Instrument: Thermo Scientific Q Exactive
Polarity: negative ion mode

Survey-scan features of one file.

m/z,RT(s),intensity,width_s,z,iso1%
163.040,78,1.2e5,13,-,-
97.029,78,1.2e5,16,-,-
173.956,78,1.1e5,3,-,-
389.046,78,1.1e5,5,-,-
170.082,78,9.7e4,7,-,-
417.050,78,9.4e4,5,-,-
245.141,78,8.3e4,4,-,-
173.045,78,3.3e5,9,-,-
456.182,78,3.1e5,6,-,-
202.026,78,2.8e5,12,-,-
147.066,78,2.7e5,9,-,-
187.061,78,2.4e5,9,-,-
176.817,78,2.4e5,5,-,-
171.958,78,2.4e5,5,-,-
454.188,78,2.2e5,7,-,-
158.082,78,2.1e5,13,-,-
169.850,78,2.0e5,3,-,-
173.118,78,1.8e5,10,-,-
167.071,78,1.7e5,9,-,-
345.015,78,1.6e5,9,-,-
167.851,78,1.5e5,3,-,-
328.984,78,1.3e5,7,-,-
256.996,78,1.2e5,7,-,-
153.017,78,1.2e5,8,-,-
161.045,78,1.1e5,20,-,-
215.010,78,9.9e4,16,-,-
438.244,78,9.8e4,2,-,-
156.001,78,9.1e4,21,-,-
125.036,78,8.6e4,16,-,-
118.030,78,8.0e4,12,-,-
211.098,78,7.1e4,7,-,-
178.815,79,3.2e5,5,-,-
203.092,79,3.2e5,9,-,-
189.077,79,2.0e5,10,-,-
143.035,79,1.5e5,9,-,-
115.921,79,1.5e5,6,-,-
116.935,79,1.3e5,9,-,-
126.936,79,1.2e5,8,-,-
125.061,79,1.2e5,9,-,-
232.975,79,8.8e4,14,-,-
